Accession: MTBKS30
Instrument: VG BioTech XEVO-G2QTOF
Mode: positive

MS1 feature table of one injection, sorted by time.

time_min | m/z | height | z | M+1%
0.97 | 367.105 | 6.3e2 | - | -
0.97 | 347.146 | 5.9e2 | - | -
0.98 | 241.154 | 1.1e3 | - | -
0.98 | 460.200 | 1.0e3 | - | -
0.98 | 241.073 | 9.3e2 | - | -
0.98 | 272.110 | 7.5e2 | - | -
0.98 | 367.098 | 7.1e2 | - | -
0.98 | 302.064 | 9.8e2 | - | -
0.98 | 353.087 | 6.2e2 | - | -
0.99 | 204.087 | 6.4e2 | - | -
0.99 | 300.047 | 6.5e2 | - | -
1.00 | 381.197 | 7.8e2 | - | -
1.00 | 645.174 | 8.7e2 | - | -
1.00 | 261.036 | 6.9e2 | - | -
1.01 | 381.205 | 1.0e3 | - | -
1.01 | 337.092 | 1.2e3 | - | -
1.02 | 263.018 | 7.0e2 | - | -
1.04 | 246.095 | 1.4e3 | - | -
1.04 | 275.993 | 5.8e2 | 1 | 15
1.09 | 351.069 | 6.1e2 | - | -
1.09 | 160.060 | 1.7e3 | 1 | 7
1.16 | 146.081 | 7.1e2 | - | -
1.20 | 118.086 | 1.1e3 | - | -
1.22 | 124.039 | 6.9e2 | - | -
1.23 | 152.057 | 7.6e2 | - | -
1.26 | 215.138 | 9.3e2 | - | -
1.26 | 144.101 | 1.2e3 | 1 | 11
1.27 | 158.961 | 8.3e2 | - | -
1.27 | 128.949 | 5.9e2 | - | -
1.28 | 160.060 | 1.2e3 | 1 | 13
1.28 | 129.110 | 6.5e2 | - | -
1.29 | 166.086 | 1.3e3 | - | -
1.30 | 70.065 | 8.4e2 | - | -
1.30 | 307.090 | 6.4e2 | - | -
1.33 | 335.078 | 6.6e2 | - | -
1.33 | 300.052 | 6.0e2 | - | -
1.34 | 82.028 | 1.5e3 | - | -
1.34 | 523.178 | 1.3e3 | - | -
1.35 | 300.047 | 7.7e2 | - | -
1.35 | 343.111 | 7.7e2 | 1 | 30
1.36 | 100.039 | 1.0e3 | - | -
1.36 | 264.107 | 7.5e2 | - | -
1.36 | 226.071 | 8.7e2 | - | -
1.36 | 442.156 | 8.5e2 | 1 | 26
1.36 | 246.099 | 8.2e2 | - | -
1.36 | 335.073 | 9.5e2 | - | -
1.37 | 169.035 | 7.4e2 | - | -
1.41 | 229.155 | 1.2e3 | - | -
1.43 | 162.076 | 7.4e2 | - | -
1.44 | 347.147 | 6.0e2 | - | -
1.45 | 84.044 | 1.7e3 | - | -
1.45 | 137.060 | 8.3e2 | - | -
1.46 | 233.982 | 6.3e2 | - | -
1.47 | 302.065 | 8.7e2 | - | -
1.56 | 229.157 | 6.8e2 | - | -
1.59 | 229.153 | 6.2e2 | - | -
1.61 | 122.068 | 9.4e2 | - | -
1.62 | 160.108 | 1.3e3 | - | -
1.63 | 143.125 | 8.3e2 | - | -
1.65 | 130.966 | 6.9e2 | - | -
1.67 | 181.049 | 6.9e2 | - | -
1.67 | 141.958 | 1.0e3 | - | -
1.70 | 158.961 | 1.4e3 | - | -
1.75 | 319.217 | 6.1e2 | - | -
1.76 | 277.068 | 6.3e2 | - | -
1.76 | 127.039 | 5.9e2 | - | -
1.76 | 292.024 | 6.8e2 | - | -
1.76 | 420.218 | 6.3e2 | - | -
1.77 | 376.196 | 8.0e2 | 1 | 28
1.78 | 166.069 | 6.1e2 | 1 | 18
1.78 | 182.081 | 9.6e2 | 1 | 13
1.80 | 222.095 | 1.1e3 | - | -
1.80 | 420.223 | 1.6e3 | 1 | 34
1.80 | 203.080 | 8.0e2 | - | -
1.81 | 406.208 | 9.9e2 | - | -
1.81 | 418.207 | 7.9e2 | - | -
1.81 | 222.092 | 5.8e2 | - | -
1.82 | 170.044 | 2.0e3 | - | -
1.82 | 176.091 | 1.3e3 | - | -
1.82 | 166.072 | 1.4e3 | - | -
1.82 | 632.258 | 7.2e2 | - | -
1.83 | 174.124 | 8.2e2 | - | -
1.83 | 142.049 | 8.4e2 | - | -
1.84 | 416.191 | 1.2e3 | - | -
1.84 | 415.208 | 1.0e3 | - | -
1.87 | 237.086 | 1.6e3 | - | -
1.87 | 268.103 | 9.0e2 | - | -
1.88 | 146.060 | 6.8e2 | - | -
1.89 | 206.103 | 9.1e2 | - | -
1.89 | 122.068 | 7.4e2 | - | -
1.89 | 206.099 | 5.8e2 | - | -
1.89 | 86.096 | 9.7e2 | - | -
1.90 | 186.076 | 7.2e2 | - | -
1.90 | 197.080 | 7.1e2 | - | -
1.90 | 158.961 | 1.3e3 | - | -
1.90 | 130.966 | 8.2e2 | - | -
1.90 | 188.128 | 8.1e2 | - | -
1.91 | 202.180 | 1.0e3 | 1 | 15
1.93 | 171.064 | 2.0e3 | - | -
1.93 | 305.171 | 9.6e2 | - | -
1.93 | 152.057 | 1.0e3 | - | -
1.94 | 259.072 | 6.6e2 | - | -
1.94 | 256.154 | 1.5e3 | - | -
1.96 | 178.086 | 8.6e2 | - | -
1.97 | 178.084 | 6.6e2 | - | -
1.97 | 302.087 | 6.9e2 | - | -
1.98 | 184.060 | 6.5e2 | - | -
1.98 | 259.073 | 6.2e2 | - | -
1.99 | 197.080 | 1.5e3 | - | -
1.99 | 183.064 | 8.6e2 | - | -
1.99 | 302.084 | 7.1e2 | - | -
1.99 | 198.078 | 7.2e2 | - | -
1.99 | 355.102 | 1.3e3 | - | -
2.00 | 193.070 | 8.5e2 | - | -
2.00 | 259.076 | 6.6e2 | 1 | 21
2.01 | 355.103 | 1.5e3 | 1 | 17
2.01 | 302.088 | 8.3e2 | - | -
2.01 | 222.095 | 1.7e3 | 1 | 18
2.01 | 544.239 | 8.4e2 | - | -
2.02 | 544.249 | 7.7e2 | - | -
2.02 | 158.060 | 7.3e2 | - | -
2.02 | 204.063 | 6.9e2 | - | -
2.02 | 211.058 | 7.1e2 | - | -
2.03 | 352.140 | 1.2e3 | - | -
2.04 | 230.102 | 1.1e3 | - | -
2.04 | 464.248 | 1.1e3 | 1 | 26
2.04 | 163.085 | 9.2e2 | - | -
2.04 | 353.137 | 6.0e2 | - | -
2.04 | 605.231 | 6.4e2 | 1 | 35
2.05 | 209.094 | 7.0e2 | - | -
2.05 | 433.226 | 9.8e2 | - | -
2.05 | 119.049 | 9.3e2 | - | -
2.05 | 480.243 | 1.3e3 | - | -
2.06 | 209.090 | 1.1e3 | - | -
2.06 | 371.144 | 1.2e3 | - | -
2.06 | 229.108 | 8.9e2 | - | -
2.06 | 153.081 | 1.5e3 | 1 | 15
2.07 | 303.083 | 1.3e3 | - | -
2.07 | 193.069 | 6.8e2 | - | -
2.07 | 384.149 | 9.4e2 | - | -
2.07 | 145.049 | 8.4e2 | - | -
2.07 | 258.097 | 6.1e2 | - | -
2.07 | 127.038 | 8.4e2 | - | -
2.08 | 229.106 | 8.7e2 | - | -
2.08 | 384.144 | 6.0e2 | - | -
2.08 | 181.049 | 1.6e3 | - | -
2.09 | 203.079 | 7.8e2 | - | -
2.09 | 605.231 | 6.2e2 | - | -
2.11 | 180.088 | 2.0e3 | 1 | 14
2.12 | 153.054 | 6.9e2 | - | -
2.12 | 532.201 | 8.6e2 | - | -
2.13 | 345.146 | 9.8e2 | - | -
2.14 | 127.070 | 1.4e3 | - | -
2.14 | 190.049 | 1.1e3 | - | -
2.14 | 605.241 | 7.6e2 | - | -
2.14 | 193.074 | 6.1e2 | - | -
2.15 | 301.148 | 9.0e2 | - | -
2.15 | 138.090 | 1.2e3 | - | -
2.15 | 164.043 | 6.6e2 | - | -
2.16 | 190.107 | 1.1e3 | - | -
2.16 | 144.101 | 7.9e2 | - | -
2.16 | 532.205 | 1.9e3 | - | -
2.16 | 605.228 | 6.4e2 | - | -
2.18 | 139.038 | 1.5e3 | - | -
2.18 | 130.966 | 6.1e2 | - | -
2.18 | 328.198 | 8.0e2 | - | -
2.19 | 532.207 | 1.2e3 | - | -
2.19 | 328.192 | 7.4e2 | 1 | 26
2.19 | 193.070 | 1.2e3 | - | -
2.21 | 400.145 | 9.2e2 | - | -
2.21 | 252.142 | 1.5e3 | - | -
2.21 | 368.101 | 1.9e3 | - | -
2.22 | 206.047 | 9.1e2 | - | -
2.23 | 247.130 | 9.6e2 | - | -
2.23 | 532.203 | 8.3e2 | - | -
2.23 | 382.035 | 1.1e3 | - | -
2.23 | 371.144 | 6.9e2 | 1 | 28
2.23 | 297.109 | 6.6e2 | - | -
2.23 | 392.193 | 7.4e2 | - | -
2.23 | 190.142 | 7.6e2 | - | -
2.24 | 311.113 | 1.9e3 | - | -
2.24 | 392.188 | 6.2e2 | 1 | 26
2.25 | 149.059 | 1.7e3 | - | -
2.25 | 135.043 | 1.6e3 | - | -
2.25 | 293.101 | 7.2e2 | - | -
2.25 | 252.143 | 6.8e2 | - | -
2.25 | 153.054 | 6.7e2 | - | -
2.25 | 209.088 | 9.5e2 | - | -
2.25 | 297.113 | 1.2e3 | - | -
2.25 | 191.070 | 9.9e2 | - | -
2.25 | 746.170 | 8.7e2 | - | -
2.25 | 147.044 | 6.0e2 | - | -
2.25 | 107.049 | 5.9e2 | - | -
2.25 | 145.049 | 7.9e2 | - | -
2.26 | 315.125 | 6.5e2 | - | -
2.26 | 163.074 | 9.0e2 | - | -
2.26 | 209.091 | 1.3e3 | 1 | 14
2.26 | 289.091 | 6.4e2 | - | -
2.27 | 192.065 | 9.3e2 | - | -
2.27 | 121.064 | 8.5e2 | - | -
